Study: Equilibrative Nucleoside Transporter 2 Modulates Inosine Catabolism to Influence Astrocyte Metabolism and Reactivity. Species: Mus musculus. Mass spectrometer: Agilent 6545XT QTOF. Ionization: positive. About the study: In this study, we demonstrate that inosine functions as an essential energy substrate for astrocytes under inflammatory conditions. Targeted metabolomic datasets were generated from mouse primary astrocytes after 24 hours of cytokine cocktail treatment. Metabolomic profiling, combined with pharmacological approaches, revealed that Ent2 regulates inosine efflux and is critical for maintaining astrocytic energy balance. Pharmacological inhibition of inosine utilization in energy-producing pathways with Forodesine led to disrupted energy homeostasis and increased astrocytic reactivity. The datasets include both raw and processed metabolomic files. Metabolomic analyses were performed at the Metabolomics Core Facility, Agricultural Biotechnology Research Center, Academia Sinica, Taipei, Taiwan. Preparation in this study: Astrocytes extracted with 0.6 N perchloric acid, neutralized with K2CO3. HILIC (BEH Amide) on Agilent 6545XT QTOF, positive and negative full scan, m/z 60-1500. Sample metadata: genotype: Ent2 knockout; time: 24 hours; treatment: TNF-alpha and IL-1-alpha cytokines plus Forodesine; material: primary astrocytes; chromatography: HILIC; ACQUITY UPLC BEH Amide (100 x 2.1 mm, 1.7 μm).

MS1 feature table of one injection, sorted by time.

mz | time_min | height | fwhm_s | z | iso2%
78.955 | 0.14 | 3.2e2 | 5 | - | -
139.094 | 0.19 | 2.7e2 | 3 | - | -
183.102 | 0.20 | 2.6e2 | 2 | - | -
172.163 | 0.25 | 3.0e2 | 9 | - | -
112.095 | 0.28 | 3.7e2 | 18 | - | -
153.091 | 0.29 | 2.9e2 | 4 | - | -
82.065 | 0.32 | 3.9e2 | 32 | - | -
97.065 | 0.33 | 8.8e2 | 21 | - | -
109.064 | 0.33 | 3.4e2 | 6 | - | -
247.003 | 0.37 | 3.1e2 | 8 | - | -
139.094 | 0.37 | 3.8e2 | 10 | - | -
127.074 | 0.41 | 2.5e2 | 3 | - | -
91.054 | 0.43 | 4.6e2 | 30 | - | -
288.288 | 0.44 | 3.8e2 | 21 | - | -
266.865 | 0.47 | 3.9e2 | 31 | - | -
123.055 | 0.47 | 3.5e2 | 6 | - | -
100.086 | 0.49 | 3.7e2 | 4 | - | -
421.328 | 0.49 | 3.6e2 | 14 | - | -
152.070 | 0.52 | 4.4e2 | 21 | - | -
122.096 | 0.52 | 3.2e2 | 29 | - | -
117.110 | 0.52 | 2.8e2 | 4 | - | -
393.286 | 0.54 | 3.4e2 | 15 | - | -
139.075 | 0.54 | 3.3e2 | 15 | - | -
109.064 | 0.54 | 3.1e2 | 10 | - | -
183.102 | 0.54 | 2.9e2 | 8 | - | -
112.095 | 0.57 | 4.5e2 | 8 | - | -
181.123 | 0.57 | 2.7e2 | 10 | - | -
123.055 | 0.59 | 3.8e2 | 3 | - | -
195.122 | 0.59 | 3.0e2 | 9 | - | -
126.021 | 0.60 | 4.8e2 | 40 | - | -
124.086 | 0.60 | 4.2e2 | 27 | - | -
247.003 | 0.60 | 3.3e2 | 19 | - | -
74.096 | 0.60 | 3.2e2 | 5 | - | -
139.094 | 0.62 | 3.6e2 | 14 | - | -
399.346 | 0.62 | 2.9e2 | 19 | - | -
169.085 | 0.62 | 4.2e2 | 21 | - | -
55.054 | 0.64 | 3.0e2 | 3 | - | -
112.095 | 0.66 | 3.9e2 | 11 | - | -
119.088 | 0.69 | 2.7e2 | 5 | - | -
70.065 | 0.70 | 3.2e2 | 10 | - | -
124.076 | 0.71 | 3.3e2 | 8 | - | -
121.101 | 0.73 | 3.5e2 | 10 | - | -
109.101 | 0.73 | 3.2e2 | 4 | - | -
79.054 | 0.74 | 2.7e2 | 3 | - | -
97.065 | 0.76 | 8.4e2 | 15 | - | -
153.138 | 0.76 | 3.0e2 | 5 | - | -
153.091 | 0.79 | 2.8e2 | 5 | - | -
659.285 | 0.81 | 1.3e3 | 2 | - | -
686.356 | 0.82 | 9.0e2 | 2 | - | -
117.110 | 0.82 | 3.4e2 | 5 | - | -
502.314 | 0.82 | 1.3e3 | 2 | - | -
485.288 | 0.82 | 1.1e3 | 2 | - | -
167.055 | 0.82 | 9.6e2 | 2 | - | -
445.118 | 0.82 | 9.3e2 | 3 | - | -
313.273 | 0.82 | 8.0e2 | 2 | - | -
281.050 | 0.82 | 7.8e2 | 3 | - | -
207.031 | 0.82 | 7.6e2 | 3 | - | -
480.155 | 0.82 | 7.2e2 | 2 | - | -
149.045 | 0.82 | 6.8e2 | 2 | - | -
352.320 | 0.82 | 6.4e2 | 2 | - | -
628.193 | 0.82 | 6.1e2 | 3 | - | -
389.110 | 0.82 | 5.8e2 | 2 | - | -
391.283 | 0.82 | 4.2e2 | 10 | - | -
437.192 | 0.83 | 1.1e3 | 2 | - | -
79.054 | 0.83 | 3.4e2 | 2 | - | -
604.944 | 0.84 | 8.9e2 | 7 | - | -
91.054 | 0.84 | 8.3e2 | 4 | - | -
107.086 | 0.84 | 7.6e2 | 3 | - | -
452.394 | 0.84 | 6.4e2 | 2 | - | -
496.419 | 0.84 | 6.1e2 | 2 | - | -
424.362 | 0.84 | 5.6e2 | 2 | - | -
295.117 | 0.84 | 5.0e2 | 2 | - | -
540.446 | 0.84 | 4.8e2 | 2 | - | -
286.272 | 0.84 | 4.5e2 | 2 | - | -
397.200 | 0.84 | 3.6e2 | 3 | - | -
281.138 | 0.85 | 1.5e3 | 3 | - | -
485.964 | 0.85 | 1.1e3 | 8 | - | -
719.928 | 0.85 | 9.4e2 | 8 | - | -
251.999 | 0.85 | 9.4e2 | 10 | - | -
489.958 | 0.85 | 7.8e2 | 8 | - | -
957.887 | 0.85 | 7.7e2 | 8 | - | -
253.996 | 0.85 | 6.6e2 | 10 | - | -
725.920 | 0.85 | 6.6e2 | 7 | - | -
602.946 | 0.85 | 6.4e2 | 7 | - | -
532.382 | 0.85 | 6.0e2 | 3 | - | -
512.414 | 0.85 | 5.9e2 | 2 | - | -
468.388 | 0.85 | 5.6e2 | 3 | - | -
488.357 | 0.85 | 5.3e2 | 2 | - | -
606.940 | 0.85 | 5.2e2 | 8 | - | -
316.321 | 0.85 | 4.1e2 | 3 | - | -
556.441 | 0.85 | 4.0e2 | 2 | - | -
842.902 | 0.85 | 3.8e2 | 6 | - | -
149.023 | 0.86 | 1.0e3 | 5 | - | -
838.907 | 0.86 | 7.5e2 | 8 | - | -
1076.867 | 0.86 | 6.1e2 | 7 | - | -
1072.872 | 0.86 | 4.9e2 | 9 | - | -
487.961 | 0.87 | 1.4e3 | 9 | - | -
387.192 | 0.87 | 1.2e3 | 3 | - | -
1191.850 | 0.87 | 4.6e2 | 5 | - | -
1074.869 | 0.87 | 8.3e2 | 7 | - | -
955.890 | 0.87 | 7.0e2 | 7 | - | -
228.194 | 0.88 | 3.5e2 | 2 | - | -
840.904 | 0.89 | 7.6e2 | 7 | - | -
304.300 | 0.91 | 7.2e2 | 2 | - | -
1078.861 | 0.91 | 3.5e2 | 2 | - | -
246.242 | 0.92 | 7.0e2 | 2 | - | -
672.407 | 0.92 | 1.5e3 | 2 | 2 | -
694.419 | 0.92 | 1.5e3 | 2 | 2 | -
562.341 | 0.92 | 1.3e3 | 2 | - | -
692.404 | 0.92 | 1.3e3 | 2 | - | -
652.409 | 0.92 | 1.3e3 | 2 | - | -
560.325 | 0.92 | 1.2e3 | 2 | - | -
223.153 | 0.92 | 1.2e3 | 1 | - | -
289.161 | 0.92 | 1.2e3 | 2 | - | -
421.259 | 0.92 | 1.0e3 | 2 | - | -
716.431 | 0.92 | 1.0e3 | 2 | 2 | -
384.258 | 0.92 | 1.0e3 | 1 | - | -
428.284 | 0.92 | 1.0e3 | 1 | - | -
284.206 | 0.92 | 9.8e2 | 1 | - | -
696.435 | 0.92 | 9.5e2 | 2 | - | -
736.429 | 0.92 | 9.2e2 | 2 | - | -
540.329 | 0.92 | 9.2e2 | 2 | 2 | -
518.316 | 0.92 | 7.1e2 | 3 | - | -
251.185 | 0.92 | 6.3e2 | 2 | - | -
367.131 | 0.92 | 5.8e2 | 3 | - | -
218.211 | 0.92 | 5.7e2 | 2 | - | -
959.884 | 0.92 | 5.1e2 | 8 | - | -
738.946 | 0.92 | 4.0e2 | 2 | - | -
760.458 | 0.92 | 3.8e2 | 2 | - | -
648.378 | 0.93 | 1.4e3 | 2 | - | -
604.351 | 0.93 | 1.2e3 | 2 | - | -
443.271 | 0.93 | 6.9e2 | 2 | - | -
393.209 | 0.93 | 6.7e2 | 3 | - | -
172.132 | 0.93 | 6.4e2 | 8 | - | -
437.235 | 0.93 | 6.0e2 | 2 | - | -
481.260 | 0.93 | 6.0e2 | 2 | - | -
399.245 | 0.93 | 5.9e2 | 2 | - | -
516.300 | 0.93 | 5.4e2 | 3 | - | -
465.283 | 0.93 | 4.7e2 | 2 | - | -
323.171 | 0.93 | 4.4e2 | 3 | - | -
586.832 | 0.93 | 3.9e2 | 2 | - | -
674.884 | 0.93 | 3.8e2 | 2 | - | -
472.274 | 0.93 | 3.5e2 | 2 | - | -
390.732 | 0.93 | 3.3e2 | 2 | - | -
344.227 | 0.94 | 1.5e3 | 4 | - | -
349.182 | 0.94 | 1.1e3 | 3 | - | -
372.976 | 0.94 | 7.0e2 | 11 | - | -
608.845 | 0.94 | 3.7e2 | 2 | - | -
305.157 | 0.95 | 1.5e3 | 4 | - | -
327.200 | 0.95 | 8.9e2 | 4 | - | -
300.201 | 0.95 | 7.7e2 | 8 | - | -
158.996 | 0.95 | 6.6e2 | 4 | - | -
101.008 | 0.96 | 1.2e3 | 4 | - | -
143.018 | 0.96 | 1.0e3 | 5 | - | -
125.025 | 0.96 | 6.6e2 | 5 | - | -
84.996 | 0.96 | 5.4e2 | 4 | - | -
179.937 | 0.96 | 5.2e2 | 6 | - | -
124.076 | 0.96 | 3.8e2 | 5 | - | -
152.070 | 0.97 | 6.6e2 | 14 | - | -
434.311 | 0.97 | 5.8e2 | 9 | - | -
726.880 | 0.97 | 5.7e2 | 21 | - | -
83.997 | 0.97 | 5.4e2 | 6 | - | -
126.022 | 0.97 | 3.4e2 | 4 | - | -
129.102 | 0.97 | 7.3e2 | 11 | - | -
104.106 | 0.97 | 7.2e2 | 13 | - | -
163.959 | 0.97 | 6.3e2 | 5 | - | -
138.910 | 0.97 | 4.8e2 | 7 | - | -
77.038 | 0.97 | 3.7e2 | 10 | - | -
122.096 | 0.97 | 3.3e2 | 7 | - | -
194.117 | 0.99 | 1.4e3 | 9 | - | -
99.971 | 0.99 | 4.1e2 | 3 | - | -
74.096 | 0.99 | 3.2e2 | 4 | - | -
103.086 | 0.99 | 2.8e2 | 4 | - | -
89.108 | 1.00 | 4.2e2 | 6 | - | -
144.015 | 1.00 | 3.4e2 | 4 | - | -
492.916 | 1.00 | 3.4e2 | 14 | - | -
180.101 | 1.00 | 2.7e2 | 5 | - | -
227.223 | 1.01 | 1.4e3 | 14 | - | -
473.264 | 1.01 | 1.3e3 | 10 | - | -
129.138 | 1.01 | 9.5e2 | 6 | - | -
158.165 | 1.01 | 5.6e2 | 9 | - | -
203.223 | 1.02 | 1.0e3 | 6 | - | -
146.165 | 1.02 | 8.1e2 | 8 | - | -
79.054 | 1.02 | 3.0e2 | 3 | - | -
112.076 | 1.02 | 2.4e2 | 5 | - | -
72.081 | 1.02 | 4.7e2 | 10 | - | -
155.945 | 1.02 | 4.1e2 | 8 | - | -
387.192 | 1.02 | 3.4e2 | 14 | - | -
141.138 | 1.02 | 3.2e2 | 5 | - | -
222.112 | 1.03 | 3.8e2 | 13 | - | -
1074.868 | 1.04 | 2.8e2 | 4 | - | -
725.920 | 1.06 | 2.4e2 | 2 | - | -
562.341 | 1.06 | 2.8e2 | 4 | - | -
724.884 | 1.07 | 2.8e2 | 11 | - | -
281.137 | 1.08 | 3.6e2 | 6 | - | -
116.053 | 1.09 | 3.2e2 | 2 | - | -
490.919 | 1.10 | 2.8e2 | 4 | - | -
95.060 | 1.11 | 4.3e2 | 5 | - | -
116.071 | 1.11 | 3.5e2 | 7 | - | -
838.907 | 1.11 | 2.9e2 | 2 | - | -
139.087 | 1.11 | 7.7e2 | 4 | - | -
202.179 | 1.11 | 6.4e2 | 14 | - | -
368.015 | 1.11 | 4.1e2 | 12 | - | -
147.988 | 1.11 | 4.0e2 | 4 | - | -
177.112 | 1.12 | 5.6e2 | 8 | - | -
108.044 | 1.13 | 1.1e3 | 4 | - | -
103.955 | 1.13 | 1.1e3 | 19 | - | -
143.081 | 1.13 | 6.0e2 | 3 | - | -
226.179 | 1.13 | 5.1e2 | 7 | - | -
286.997 | 1.13 | 4.8e2 | 3 | - | -
227.176 | 1.13 | 4.7e2 | 7 | - | -
348.031 | 1.13 | 4.1e2 | 4 | - | -
155.116 | 1.13 | 3.8e2 | 2 | - | -
140.937 | 1.14 | 5.4e2 | 5 | - | -
138.938 | 1.15 | 1.1e3 | 6 | - | -
386.083 | 1.15 | 5.5e2 | 10 | - | -
102.011 | 1.15 | 5.0e2 | 4 | - | -
75.001 | 1.15 | 4.8e2 | 3 | - | -
82.052 | 1.15 | 3.8e2 | 3 | - | -
85.910 | 1.15 | 3.8e2 | 14 | - | -
425.361 | 1.16 | 3.8e2 | 5 | - | -
255.181 | 1.17 | 7.9e2 | 7 | - | -
105.953 | 1.17 | 5.3e2 | 18 | - | -
427.377 | 1.18 | 5.5e2 | 10 | - | -
391.283 | 1.18 | 4.1e2 | 9 | - | -
135.116 | 1.18 | 2.5e2 | 3 | - | -
149.023 | 1.19 | 6.6e2 | 22 | - | -
399.346 | 1.19 | 5.2e2 | 9 | - | -
123.117 | 1.19 | 4.2e2 | 3 | - | -
113.060 | 1.21 | 9.2e2 | 10 | - | -
111.080 | 1.21 | 9.1e2 | 5 | - | -
137.096 | 1.21 | 6.6e2 | 3 | - | -
375.934 | 1.21 | 5.0e2 | 20 | - | -
731.835 | 1.21 | 3.4e2 | 5 | - | -
121.101 | 1.21 | 9.7e2 | 4 | - | -
102.127 | 1.21 | 8.8e2 | 5 | - | -
172.133 | 1.21 | 5.3e2 | 5 | - | -
728.877 | 1.21 | 4.4e2 | 20 | - | -
490.919 | 1.21 | 3.2e2 | 4 | - | -
139.972 | 1.22 | 9.1e2 | 6 | - | -
142.091 | 1.22 | 6.0e2 | 3 | - | -
228.195 | 1.22 | 4.4e2 | 15 | - | -
139.050 | 1.22 | 4.2e2 | 5 | - | -
267.158 | 1.22 | 3.5e2 | 5 | - | -
245.100 | 1.22 | 3.3e2 | 3 | - | -
227.127 | 1.22 | 2.9e2 | 4 | - | -
166.086 | 1.22 | 2.6e2 | 6 | - | -
83.049 | 1.23 | 1.2e3 | 4 | - | -
101.040 | 1.23 | 1.1e3 | 3 | - | -
95.086 | 1.23 | 1.0e3 | 12 | - | -
55.054 | 1.23 | 8.0e2 | 7 | - | -
169.085 | 1.23 | 7.2e2 | 9 | - | -
55.989 | 1.23 | 6.1e2 | 5 | - | -
87.025 | 1.23 | 6.0e2 | 2 | - | -
277.181 | 1.23 | 5.6e2 | 4 | - | -
181.123 | 1.23 | 5.5e2 | 11 | - | -
134.063 | 1.23 | 5.3e2 | 5 | - | -
211.132 | 1.23 | 4.4e2 | 17 | - | -
103.056 | 1.23 | 4.3e2 | 3 | - | -
485.962 | 1.23 | 3.6e2 | 5 | - | -
107.085 | 1.24 | 7.3e2 | 8 | - | -
373.936 | 1.24 | 5.1e2 | 20 | - | -
178.872 | 1.24 | 4.9e2 | 4 | - | -
100.044 | 1.24 | 4.7e2 | 3 | - | -
316.177 | 1.24 | 4.6e2 | 3 | - | -
208.169 | 1.24 | 3.8e2 | 4 | - | -
179.106 | 1.24 | 3.5e2 | 8 | - | -
219.139 | 1.24 | 3.3e2 | 3 | - | -
81.070 | 1.25 | 1.3e3 | 7 | - | -
154.123 | 1.25 | 1.1e3 | 5 | - | -
101.060 | 1.25 | 1.0e3 | 9 | - | -
134.096 | 1.25 | 9.0e2 | 4 | - | -
178.122 | 1.25 | 8.6e2 | 5 | - | -
57.034 | 1.25 | 5.0e2 | 5 | - | -
157.943 | 1.25 | 4.8e2 | 5 | - | -
163.127 | 1.25 | 3.1e2 | 3 | - | -
152.107 | 1.26 | 1.4e3 | 5 | - | -
107.072 | 1.26 | 1.4e3 | 6 | - | -
120.081 | 1.26 | 1.2e3 | 5 | - | -
114.091 | 1.26 | 1.2e3 | 6 | - | -
182.153 | 1.26 | 6.8e2 | 4 | - | -
161.107 | 1.26 | 4.7e2 | 4 | - | -
111.044 | 1.26 | 4.6e2 | 9 | - | -
118.012 | 1.26 | 4.6e2 | 4 | - | -
147.091 | 1.26 | 4.5e2 | 2 | - | -
391.908 | 1.26 | 4.2e2 | 6 | - | -
168.137 | 1.26 | 4.1e2 | 4 | - | -
118.978 | 1.26 | 4.1e2 | 3 | - | -
389.911 | 1.26 | 3.7e2 | 5 | - | -
204.139 | 1.26 | 3.2e2 | 2 | - | -
114.967 | 1.26 | 1.5e3 | 6 | - | -
74.096 | 1.26 | 1.3e3 | 6 | - | -
167.107 | 1.26 | 1.2e3 | 12 | - | -
212.143 | 1.26 | 1.2e3 | 5 | - | -
106.065 | 1.26 | 1.2e3 | 5 | - | -
288.288 | 1.26 | 8.5e2 | 7 | - | -
372.139 | 1.26 | 7.2e2 | 3 | - | -
235.018 | 1.26 | 7.2e2 | 4 | - | -
159.059 | 1.26 | 6.4e2 | 5 | - | -
153.091 | 1.26 | 6.4e2 | 7 | - | -
196.132 | 1.26 | 5.9e2 | 3 | - | -
82.997 | 1.26 | 5.2e2 | 19 | - | -
96.080 | 1.26 | 4.8e2 | 16 | - | -
205.134 | 1.26 | 4.8e2 | 4 | - | -
166.060 | 1.26 | 4.2e2 | 6 | - | -
84.003 | 1.26 | 4.1e2 | 4 | - | -
222.149 | 1.26 | 3.6e2 | 3 | - | -
248.052 | 1.26 | 3.4e2 | 2 | - | -
251.126 | 1.26 | 3.3e2 | 2 | - | -
185.117 | 1.26 | 2.8e2 | 7 | - | -
265.134 | 1.26 | 2.6e2 | 3 | - | -
237.195 | 1.27 | 1.3e3 | 4 | - | -
124.086 | 1.27 | 1.3e3 | 5 | - | -
178.158 | 1.27 | 1.2e3 | 5 | - | -
79.054 | 1.27 | 1.2e3 | 5 | - | -
201.102 | 1.27 | 1.1e3 | 8 | - | -
139.076 | 1.27 | 9.9e2 | 7 | - | -
172.096 | 1.27 | 9.6e2 | 4 | - | -
176.875 | 1.27 | 8.3e2 | 5 | - | -
109.064 | 1.27 | 7.3e2 | 10 | - | -
135.104 | 1.27 | 7.1e2 | 3 | - | -
90.037 | 1.27 | 6.9e2 | 2 | - | -
141.091 | 1.27 | 5.7e2 | 11 | - | -
183.101 | 1.27 | 5.3e2 | 11 | - | -
164.107 | 1.27 | 4.9e2 | 3 | - | -
238.180 | 1.27 | 4.7e2 | 3 | - | -
213.146 | 1.27 | 4.6e2 | 5 | - | -
291.144 | 1.27 | 4.4e2 | 5 | - | -
224.200 | 1.27 | 4.2e2 | 3 | - | -
131.070 | 1.27 | 3.1e2 | 12 | - | -
69.070 | 1.27 | 3.0e2 | 2 | - | -
96.068 | 1.28 | 1.4e3 | 4 | - | -
198.148 | 1.28 | 1.3e3 | 4 | - | -
128.106 | 1.28 | 1.0e3 | 2 | - | -
198.124 | 1.28 | 1.0e3 | 4 | - | -
99.044 | 1.28 | 9.7e2 | 19 | - | -
110.060 | 1.28 | 9.0e2 | 4 | - | -
131.082 | 1.28 | 8.7e2 | 3 | - | -
109.101 | 1.28 | 8.0e2 | 8 | - | -
93.070 | 1.28 | 5.2e2 | 33 | - | -
109.076 | 1.28 | 5.2e2 | 43 | - | -
94.065 | 1.28 | 5.1e2 | 5 | - | -
126.091 | 1.28 | 4.9e2 | 3 | - | -
329.156 | 1.28 | 4.7e2 | 5 | - | -
85.065 | 1.28 | 4.6e2 | 18 | - | -
230.150 | 1.28 | 4.6e2 | 2 | - | -
236.164 | 1.28 | 3.5e2 | 4 | - | -
462.272 | 1.29 | 1.6e3 | 2 | - | -
312.046 | 1.29 | 1.5e3 | 2 | - | -
153.138 | 1.29 | 1.3e3 | 2 | - | -
467.300 | 1.29 | 1.2e3 | 2 | - | -
244.165 | 1.29 | 1.1e3 | 2 | - | -
459.118 | 1.29 | 1.1e3 | 2 | - | -
93.011 | 1.29 | 1.0e3 | 3 | - | -
96.044 | 1.29 | 9.9e2 | 4 | - | -
461.133 | 1.29 | 9.4e2 | 3 | - | -
95.060 | 1.29 | 9.1e2 | 3 | - | -
295.155 | 1.29 | 8.8e2 | 2 | - | -
147.988 | 1.29 | 7.6e2 | 3 | - | -
197.075 | 1.29 | 6.7e2 | 2 | - | -
112.076 | 1.29 | 6.4e2 | 6 | - | -
180.101 | 1.29 | 4.6e2 | 10 | - | -
70.065 | 1.29 | 4.1e2 | 12 | - | -
321.130 | 1.30 | 1.5e3 | 2 | - | -
423.274 | 1.30 | 1.5e3 | 2 | - | -
509.312 | 1.30 | 1.4e3 | 3 | - | -
114.056 | 1.30 | 1.4e3 | 2 | - | -
528.307 | 1.30 | 1.4e3 | 2 | - | -
85.040 | 1.30 | 1.4e3 | 2 | - | -
401.261 | 1.30 | 1.4e3 | 2 | - | -
445.287 | 1.30 | 1.3e3 | 2 | - | -
171.149 | 1.30 | 1.2e3 | 2 | - | -
487.297 | 1.30 | 1.2e3 | 2 | - | -
131.027 | 1.30 | 1.2e3 | 2 | - | -
285.227 | 1.30 | 1.1e3 | 1 | - | -
544.339 | 1.30 | 1.0e3 | 2 | - | -
530.322 | 1.30 | 1.0e3 | 2 | - | -
412.745 | 1.30 | 9.6e2 | 2 | - | -
489.314 | 1.30 | 9.1e2 | 2 | - | -
370.735 | 1.30 | 9.1e2 | 2 | - | -
459.279 | 1.30 | 8.9e2 | 2 | - | -
169.133 | 1.30 | 8.9e2 | 2 | - | -
222.120 | 1.30 | 8.7e2 | 4 | - | -
511.326 | 1.30 | 8.2e2 | 2 | - | -
129.102 | 1.30 | 8.0e2 | 12 | - | -
92.027 | 1.30 | 7.1e2 | 3 | - | -
310.222 | 1.30 | 6.8e2 | 2 | - | -
127.086 | 1.30 | 6.7e2 | 2 | - | -
56.049 | 1.30 | 6.5e2 | 3 | - | -
168.065 | 1.30 | 6.4e2 | 2 | - | -
289.012 | 1.30 | 6.2e2 | 2 | - | -
203.109 | 1.30 | 5.8e2 | 2 | - | -
78.034 | 1.30 | 5.0e2 | 2 | - | -
59.990 | 1.31 | 1.1e3 | 2 | - | -
222.196 | 1.31 | 6.5e2 | 2 | - | -
543.392 | 1.31 | 6.4e2 | 2 | - | -
226.928 | 1.31 | 4.9e2 | 2 | - | -
76.009 | 1.31 | 1.2e3 | 3 | - | -
614.384 | 1.31 | 8.1e2 | 2 | - | -
453.342 | 1.31 | 7.5e2 | 2 | - | -
